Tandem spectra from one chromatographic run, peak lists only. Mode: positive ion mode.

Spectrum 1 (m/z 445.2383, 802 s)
  80.947,13%
  140.040,6%
  148.932,5%
  216.923,8%
  274.878,5%
  378.835,5%
  399.236,13%
  443.296,9%
  443.335,9%
  445.241,100%

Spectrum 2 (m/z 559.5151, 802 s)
  87.044,4%
  218.925,3%
  225.873,4%
  226.952,6%
  346.783,3%
  449.734,3%
  515.323,3%
  536.354,4%
  556.397,5%
  559.520,100%

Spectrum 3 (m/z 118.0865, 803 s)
  106.910,7%
  118.085,100%

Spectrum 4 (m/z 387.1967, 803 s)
  80.947,7%
  82.942,7%
  132.984,4%
  184.887,5%
  216.920,9%
  218.913,9%
  275.064,5%
  342.772,8%
  385.255,35%
  387.199,100%

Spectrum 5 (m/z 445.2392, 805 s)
  90.978,11%
  206.890,7%
  208.900,7%
  216.913,6%
  274.877,5%
  369.768,6%
  399.231,6%
  442.310,6%
  443.305,17%
  445.243,100%

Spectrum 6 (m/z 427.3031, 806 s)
  90.975,13%
  184.893,3%
  184.979,4%
  216.916,3%
  226.950,12%
  257.208,3%
  309.877,3%
  425.229,4%
  425.263,5%
  427.303,100%

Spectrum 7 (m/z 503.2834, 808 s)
  80.947,9%
  176.998,8%
  216.919,8%
  218.913,8%
  249.946,6%
  451.655,6%
  457.285,8%
  461.038,7%
  501.331,14%
  503.283,100%

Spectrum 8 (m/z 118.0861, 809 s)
  101.930,6%
  114.957,8%
  118.085,100%

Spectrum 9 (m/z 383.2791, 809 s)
  80.947,23%
  107.966,9%
  108.953,11%
  184.889,8%
  216.893,8%
  216.928,21%
  218.927,13%
  254.831,12%
  266.935,8%
  383.280,100%

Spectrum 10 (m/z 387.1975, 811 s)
  80.945,6%
  90.974,13%
  132.987,5%
  216.920,8%
  260.946,5%
  341.189,18%
  385.221,10%
  385.253,46%
  385.285,16%
  387.202,100%

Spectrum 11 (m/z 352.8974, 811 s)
  80.949,81%
  90.978,66%
  150.934,24%
  158.964,100%
  175.137,29%
  180.077,22%
  184.888,38%
  216.924,43%
  218.923,22%
  284.294,22%

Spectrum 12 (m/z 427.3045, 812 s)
  90.976,20%
  143.011,5%
  158.017,5%
  226.950,11%
  292.932,6%
  301.144,5%
  381.260,6%
  387.787,6%
  425.291,13%
  427.299,100%

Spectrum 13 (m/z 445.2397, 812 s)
  206.895,6%
  208.893,11%
  216.920,16%
  252.870,5%
  322.965,6%
  375.813,8%
  417.119,7%
  443.295,9%
  443.338,21%
  445.240,100%

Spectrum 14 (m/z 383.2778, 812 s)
  90.977,9%
  161.062,7%
  187.005,10%
  216.923,39%
  265.107,8%
  300.969,9%
  314.973,9%
  364.980,11%
  381.252,15%
  383.276,100%

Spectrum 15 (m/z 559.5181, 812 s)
  158.948,5%
  184.892,6%
  218.916,5%
  226.951,6%
  235.163,5%
  472.371,5%
  492.366,5%
  512.350,5%
  515.320,5%
  559.520,100%

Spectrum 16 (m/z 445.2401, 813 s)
  80.948,7%
  206.895,8%
  216.919,7%
  218.927,10%
  322.987,7%
  341.194,8%
  399.236,11%
  402.979,7%
  443.332,17%
  445.242,100%

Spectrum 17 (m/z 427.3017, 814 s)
  80.946,12%
  82.942,5%
  90.979,12%
  140.899,5%
  184.893,5%
  226.941,6%
  258.827,6%
  258.956,5%
  425.329,6%
  427.299,100%

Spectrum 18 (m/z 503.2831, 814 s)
  90.974,8%
  216.924,5%
  244.845,5%
  332.843,5%
  366.953,5%
  434.891,5%
  457.274,13%
  501.336,12%
  501.386,7%
  503.280,100%

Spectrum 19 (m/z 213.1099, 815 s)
  83.084,8%
  97.099,7%
  130.086,7%
  131.081,10%
  170.178,4%
  213.110,100%

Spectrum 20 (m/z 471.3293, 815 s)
  80.946,3%
  81.108,4%
  90.974,4%
  158.964,5%
  176.153,4%
  270.992,4%
  309.982,4%
  446.976,4%
  469.264,4%
  471.327,100%

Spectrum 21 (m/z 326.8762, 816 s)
  80.946,19%
  90.977,100%
  108.966,13%
  158.964,71%
  186.228,15%
  220.866,15%
  257.046,13%
  261.899,31%
  262.912,15%
  284.157,22%

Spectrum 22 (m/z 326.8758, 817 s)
  90.976,100%
  114.055,8%
  133.970,8%
  158.965,45%
  190.907,8%
  212.894,10%
  258.905,9%
  261.889,17%
  283.313,9%
  325.141,10%

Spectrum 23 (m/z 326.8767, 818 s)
  82.942,15%
  87.041,16%
  90.975,81%
  158.965,100%
  191.905,14%
  194.996,17%
  243.885,20%
  261.893,45%
  268.846,16%
  308.929,17%

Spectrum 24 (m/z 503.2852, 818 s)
  90.976,12%
  162.990,7%
  208.894,16%
  216.921,7%
  252.853,7%
  270.980,6%
  457.271,10%
  500.392,7%
  501.344,9%
  503.283,100%

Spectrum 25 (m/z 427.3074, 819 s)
  80.948,14%
  90.976,14%
  190.904,16%
  208.912,6%
  226.949,10%
  310.837,7%
  312.844,6%
  386.979,6%
  425.292,6%
  427.302,100%

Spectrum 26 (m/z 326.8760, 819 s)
  80.950,14%
  90.976,66%
  158.964,100%
  190.902,25%
  235.909,10%
  243.890,16%
  261.899,12%
  279.904,12%
  284.907,14%
  325.011,11%

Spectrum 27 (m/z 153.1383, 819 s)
  86.099,5%
  125.110,4%
  153.141,100%

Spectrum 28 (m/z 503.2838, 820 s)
  118.085,7%
  134.999,5%
  216.920,10%
  218.920,7%
  230.986,6%
  232.888,6%
  457.271,12%
  501.274,7%
  501.339,20%
  503.283,100%

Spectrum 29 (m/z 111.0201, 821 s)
  97.010,89%
  98.006,87%
  105.930,34%
  106.140,47%
  109.019,100%

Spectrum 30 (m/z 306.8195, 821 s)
  80.947,100%
  82.945,13%
  90.977,12%
  107.049,16%
  140.904,16%
  281.895,10%
  304.971,8%
  305.148,10%
  305.174,13%
  305.239,12%

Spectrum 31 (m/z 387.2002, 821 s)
  80.948,17%
  148.933,6%
  193.170,5%
  196.991,5%
  216.921,20%
  248.992,7%
  339.352,5%
  361.874,4%
  385.256,41%
  387.199,100%

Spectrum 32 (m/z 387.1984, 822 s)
  80.948,6%
  82.943,6%
  189.011,7%
  218.920,9%
  252.971,6%
  301.015,6%
  341.189,12%
  385.261,39%
  385.294,18%
  387.199,100%

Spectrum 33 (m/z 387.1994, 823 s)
  80.945,7%
  135.005,11%
  184.889,12%
  216.921,25%
  217.926,7%
  267.805,8%
  363.804,8%
  385.135,7%
  385.259,67%
  387.199,100%

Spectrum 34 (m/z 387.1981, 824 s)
  80.946,12%
  92.056,5%
  216.920,6%
  217.034,5%
  218.922,13%
  261.138,4%
  283.165,4%
  385.204,8%
  385.253,35%
  387.199,100%

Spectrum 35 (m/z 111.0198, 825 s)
  88.004,100%
  97.039,31%
  97.094,20%
  100.016,22%
  106.996,36%
  107.010,36%

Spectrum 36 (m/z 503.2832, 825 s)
  208.890,10%
  216.921,30%
  226.955,15%
  352.254,9%
  389.016,9%
  500.286,10%
  501.200,11%
  501.320,21%
  501.366,16%
  503.284,100%

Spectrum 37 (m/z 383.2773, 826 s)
  80.946,10%
  87.042,8%
  123.040,7%
  133.082,8%
  135.027,9%
  184.966,9%
  216.920,16%
  337.251,8%
  381.286,11%
  383.278,100%

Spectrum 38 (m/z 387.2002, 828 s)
  80.949,22%
  90.977,11%
  153.031,6%
  165.088,7%
  216.922,7%
  218.922,23%
  274.250,8%
  341.192,8%
  385.255,27%
  387.200,100%

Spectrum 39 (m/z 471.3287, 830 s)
  80.949,14%
  134.998,12%
  207.094,8%
  216.923,17%
  302.960,8%
  303.086,9%
  386.995,9%
  402.833,8%
  429.003,8%
  471.329,100%

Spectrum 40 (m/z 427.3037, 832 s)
  90.975,19%
  158.964,7%
  190.902,9%
  197.083,6%
  203.065,8%
  310.829,7%
  411.244,6%
  425.155,11%
  425.315,6%
  427.304,100%

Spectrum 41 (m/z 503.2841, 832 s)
  90.971,5%
  97.018,5%
  216.914,5%
  218.928,6%
  369.234,5%
  399.241,7%
  437.003,6%
  457.275,15%
  501.342,13%
  503.283,100%

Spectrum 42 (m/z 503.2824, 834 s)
  90.977,6%
  139.049,5%
  162.974,4%
  252.878,6%
  258.904,5%
  287.179,5%
  478.348,6%
  501.336,8%
  501.386,6%
  503.281,100%

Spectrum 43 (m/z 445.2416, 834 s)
  80.946,9%
  82.944,8%
  206.123,8%
  254.984,8%
  315.009,7%
  341.194,12%
  399.235,8%
  400.231,7%
  443.301,11%
  445.240,100%

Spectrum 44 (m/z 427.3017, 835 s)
  90.977,37%
  117.959,8%
  220.963,9%
  226.949,9%
  279.934,8%
  303.100,8%
  358.805,7%
  366.944,8%
  423.976,7%
  427.308,100%

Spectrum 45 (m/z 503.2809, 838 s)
  135.004,7%
  146.083,6%
  218.919,11%
  399.238,7%
  454.537,7%
  457.269,17%
  501.033,7%
  501.321,20%
  501.374,12%
  503.284,100%

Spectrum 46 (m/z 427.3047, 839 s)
  82.939,4%
  90.976,29%
  140.906,4%
  158.952,4%
  184.889,4%
  208.892,4%
  217.083,4%
  256.890,4%
  358.961,5%
  427.302,100%

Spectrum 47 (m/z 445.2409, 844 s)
  90.975,6%
  207.058,5%
  208.895,6%
  216.924,11%
  226.955,16%
  295.186,5%
  391.087,5%
  399.236,12%
  443.305,12%
  445.241,100%

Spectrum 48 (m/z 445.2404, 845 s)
  80.947,5%
  206.906,8%
  209.915,6%
  216.925,9%
  218.922,10%
  399.234,20%
  405.354,6%
  443.260,11%
  443.338,11%
  445.240,100%

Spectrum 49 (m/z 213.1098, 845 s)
  130.085,40%
  145.040,8%
  170.191,5%
  198.200,6%
  213.112,100%

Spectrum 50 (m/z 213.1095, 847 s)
  98.106,6%
  130.085,40%
  153.164,7%
  156.107,10%
  181.034,6%
  185.100,7%
  195.170,6%
  213.108,100%

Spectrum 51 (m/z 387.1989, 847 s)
  80.948,14%
  90.977,11%
  148.985,6%
  180.005,6%
  191.102,5%
  216.922,7%
  218.922,17%
  341.195,18%
  385.259,57%
  387.199,100%

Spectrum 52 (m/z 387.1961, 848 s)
  80.946,10%
  121.992,5%
  216.924,17%
  233.059,5%
  283.154,7%
  301.923,5%
  341.191,16%
  385.218,14%
  385.261,34%
  387.200,100%

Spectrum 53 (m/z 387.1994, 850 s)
  80.944,6%
  82.945,8%
  90.974,8%
  135.001,9%
  216.930,9%
  259.124,6%
  283.150,6%
  385.251,33%
  385.300,10%
  387.198,100%

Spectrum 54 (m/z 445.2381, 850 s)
  80.948,5%
  90.976,9%
  148.938,5%
  206.892,12%
  208.890,6%
  216.924,13%
  226.951,5%
  399.231,9%
  443.293,16%
  445.240,100%

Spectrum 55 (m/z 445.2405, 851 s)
  80.948,11%
  90.979,6%
  206.893,10%
  208.892,4%
  230.997,4%
  397.275,4%
  399.235,11%
  443.214,4%
  443.293,4%
  445.240,100%

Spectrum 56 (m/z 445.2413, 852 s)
  80.946,7%
  216.922,17%
  295.194,5%
  336.985,4%
  399.190,4%
  399.226,5%
  407.357,4%
  443.241,4%
  443.313,8%
  445.243,100%

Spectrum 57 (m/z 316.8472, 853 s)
  80.948,100%
  90.976,15%
  148.933,24%
  150.920,15%
  158.944,15%
  158.958,21%
  191.942,13%
  216.927,14%
  276.237,14%
  315.195,19%

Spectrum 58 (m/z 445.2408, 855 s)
  80.946,7%
  82.945,7%
  90.975,8%
  208.828,6%
  216.922,19%
  218.921,12%
  399.229,19%
  443.249,10%
  443.332,19%
  445.243,100%

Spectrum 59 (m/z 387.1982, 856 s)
  80.946,17%
  90.976,8%
  135.004,7%
  190.900,7%
  216.922,13%
  283.157,7%
  345.009,6%
  385.219,11%
  385.259,60%
  387.198,100%

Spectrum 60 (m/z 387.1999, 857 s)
  82.944,4%
  90.975,6%
  216.925,13%
  243.858,5%
  323.963,4%
  325.773,4%
  342.206,4%
  384.946,4%
  385.259,27%
  387.199,100%

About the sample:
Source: Mus musculus
Instrument: maXis
Preparation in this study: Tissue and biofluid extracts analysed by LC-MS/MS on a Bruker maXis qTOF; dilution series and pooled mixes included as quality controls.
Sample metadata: treatment: poly I:C, no Streptococcus; material: fluid
Project: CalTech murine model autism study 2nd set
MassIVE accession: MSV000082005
